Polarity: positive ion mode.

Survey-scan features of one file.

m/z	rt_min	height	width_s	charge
705.362	2.37	4.4e3	2	-
705.037	2.37	4.0e3	2	-
717.592	2.37	3.5e3	3	-
386.631	2.37	1.2e4	3	2
410.228	2.37	9.4e3	2	2
512.274	2.37	4.8e3	3	-
441.330	2.38	7.2e3	2	1
335.856	2.38	5.0e3	2	-
114.091	2.38	2.2e4	2	1
577.262	2.38	7.5e3	2	1
273.951	2.38	7.4e3	7	-
218.974	2.38	4.5e3	5	-
682.040	2.39	5.7e3	2	-
400.972	2.39	3.0e3	2	-
239.966	2.39	6.1e3	29	-
304.133	2.39	5.7e3	2	-
534.288	2.39	4.8e3	2	3
236.999	2.39	4.4e3	2	-
682.705	2.39	3.4e3	2	-
509.604	2.40	4.4e3	2	3
692.045	2.40	7.7e3	2	3
459.244	2.40	5.7e3	2	-
448.249	2.40	5.0e3	2	2
456.239	2.40	4.0e3	2	2
525.282	2.40	3.7e3	2	-
419.896	2.40	3.2e3	3	3
257.979	2.41	5.4e3	4	-
473.258	2.41	4.9e3	2	-
456.231	2.41	3.8e3	3	-
414.227	2.41	3.8e3	2	3
304.495	2.41	3.1e3	3	3
346.219	2.41	8.9e3	3	1
218.977	2.41	4.3e3	2	-
488.730	2.41	3.8e3	2	2
261.143	2.42	1.4e4	2	-
279.092	2.42	7.4e3	3	-
466.922	2.42	4.0e3	3	-
389.547	2.42	3.6e3	2	-
329.695	2.42	3.5e3	2	2
443.228	2.42	1.8e4	2	-
332.173	2.42	8.4e3	2	-
663.331	2.42	8.3e3	2	2
341.658	2.42	7.9e3	2	-
455.206	2.42	7.6e3	2	3
272.936	2.42	7.1e3	7	-
341.908	2.42	6.4e3	2	-
332.422	2.42	6.1e3	2	-
443.560	2.42	5.4e3	2	-
676.084	2.42	4.2e3	2	-
441.199	2.42	3.8e3	2	-
195.960	2.42	3.1e3	10	-
339.162	2.43	8.5e3	2	-
547.622	2.43	6.0e3	2	-
676.336	2.43	4.4e3	2	2
160.076	2.43	2.0e4	2	-
178.086	2.43	9.5e3	2	-
262.040	2.43	4.6e3	2	-
487.261	2.43	4.3e3	2	2
255.010	2.43	3.3e3	8	-
283.175	2.44	2.1e4	2	1
255.945	2.44	1.2e4	7	-
558.291	2.44	5.4e3	3	-
300.201	2.44	3.3e3	2	-
533.861	2.44	3.2e3	3	-
362.637	2.44	2.0e4	2	2
466.773	2.44	8.7e3	2	2
381.610	2.44	6.9e3	2	-
558.040	2.44	4.5e3	3	-
174.056	2.44	3.8e3	2	-
89.507	2.44	3.5e3	119	-
504.936	2.45	9.6e3	3	3
155.154	2.45	8.8e3	2	-
513.263	2.45	6.1e3	2	1
627.323	2.45	4.3e3	3	2
316.049	2.45	3.4e3	3	-
517.303	2.45	5.7e3	2	1
316.211	2.45	4.4e3	2	-
505.609	2.45	3.5e3	2	-
257.975	2.46	5.7e3	5	-
447.528	2.46	5.5e3	3	3
147.034	2.46	3.7e3	8	-
389.873	2.46	3.5e3	2	-
434.876	2.47	1.0e4	2	3
651.809	2.47	6.6e3	2	-
461.246	2.48	6.4e3	2	3
687.826	2.48	5.7e3	2	-
547.950	2.48	4.8e3	3	3
691.365	2.48	3.1e3	2	-
471.535	2.48	6.6e3	3	3
353.653	2.48	4.7e3	3	2
488.285	2.48	3.3e3	3	1
451.264	2.48	3.2e3	4	-
301.119	2.49	1.1e4	3	1
490.210	2.49	7.9e3	2	3
367.913	2.49	4.4e3	2	2
147.037	2.49	4.0e3	10	-
715.837	2.49	8.1e3	1	2
384.773	2.49	5.8e3	2	2
424.898	2.49	3.7e3	2	3
274.968	2.49	3.4e3	10	-
174.021	2.50	2.2e4	3	-
532.891	2.50	1.3e4	2	3
507.590	2.50	9.2e3	2	3
527.566	2.50	5.6e3	2	3
236.999	2.50	4.7e3	4	-
798.831	2.50	4.1e3	2	1
790.842	2.50	3.6e3	2	2
525.564	2.50	3.4e3	2	-
779.854	2.50	2.0e4	3	2
128.019	2.50	1.6e4	103	-
771.868	2.50	1.5e4	2	2
514.918	2.50	1.1e4	3	3
399.920	2.50	7.8e3	2	2
400.172	2.50	7.8e3	3	-
505.600	2.50	5.7e3	5	-
851.459	2.50	4.5e3	3	1
799.322	2.50	3.8e3	2	2
670.304	2.50	3.4e3	2	-
218.974	2.51	4.8e3	14	-
293.189	2.51	3.7e3	3	-
518.763	2.51	3.2e3	3	-
198.940	2.52	2.2e4	1	-
88.951	2.52	2.2e4	3	-
188.918	2.52	1.6e4	2	-
429.254	2.52	1.2e4	3	-
273.955	2.52	1.0e4	10	-
343.200	2.52	3.4e3	2	-
216.952	2.52	3.3e3	6	-
167.013	2.52	1.7e4	118	-
585.374	2.52	1.5e4	2	1
279.089	2.52	7.2e3	4	-
597.306	2.52	4.1e3	3	3
241.976	2.52	3.2e3	7	-
552.942	2.52	3.1e3	3	3
517.909	2.53	9.2e3	3	3
336.102	2.53	8.0e3	2	-
395.237	2.53	8.0e3	2	2
176.554	2.53	4.6e3	199	-
776.853	2.53	3.8e3	2	-
457.109	2.53	3.4e3	3	-
393.176	2.53	1.3e4	2	-
535.879	2.53	8.2e3	2	-
402.416	2.53	5.7e3	2	-
784.847	2.53	5.6e3	2	-
388.937	2.53	5.2e3	2	-
388.685	2.53	5.2e3	2	2
393.428	2.53	4.8e3	2	-
488.285	2.53	4.7e3	3	-
530.555	2.53	4.7e3	2	3
295.130	2.53	3.9e3	2	-
617.322	2.53	3.9e3	3	-
517.773	2.53	3.8e3	2	-
383.189	2.53	3.5e3	2	-
417.245	2.53	3.3e3	2	-
536.553	2.53	3.2e3	2	-
450.268	2.53	3.2e3	3	-
145.031	2.53	3.1e3	2	-
528.555	2.53	3.1e3	1	3
146.059	2.54	1.5e4	3	-
456.727	2.54	1.3e4	2	2
192.065	2.54	5.8e3	2	-
470.725	2.54	5.5e3	2	2
874.497	2.54	4.8e3	2	-
388.681	2.54	3.9e3	4	-
471.222	2.54	3.1e3	3	2
304.822	2.54	1.3e4	2	-
594.803	2.54	1.1e4	2	2
409.519	2.54	6.4e3	2	-
448.741	2.54	5.8e3	3	-
167.549	2.54	4.5e3	179	-
572.904	2.54	3.1e3	2	3
560.257	2.55	1.5e4	2	3
820.900	2.55	1.2e4	2	2
507.285	2.55	1.1e4	2	2
130.159	2.55	9.2e3	3	-
588.776	2.55	6.2e3	2	2
588.527	2.55	5.3e3	2	-
831.892	2.55	3.9e3	2	2
547.608	2.55	3.5e3	2	3
409.859	2.55	3.4e3	2	-
521.268	2.55	3.3e3	3	-
344.227	2.56	1.9e4	2	-
257.975	2.56	5.4e3	5	-
839.878	2.56	4.9e3	2	2
481.222	2.56	6.5e3	2	2
365.157	2.56	4.7e3	2	-
653.325	2.57	6.5e3	1	-
519.248	2.57	3.8e3	2	2
346.138	2.57	3.6e3	2	-
316.049	2.57	3.2e3	2	-
547.758	2.57	1.7e4	2	2
328.649	2.57	6.2e3	2	-
378.161	2.57	6.0e3	2	-
463.913	2.57	4.8e3	2	-
618.344	2.57	4.7e3	2	-
255.942	2.58	1.5e4	8	-
126.990	2.58	4.6e3	8	-
491.750	2.58	4.3e3	2	-
544.688	2.58	3.1e3	2	-
544.888	2.58	3.0e3	2	-
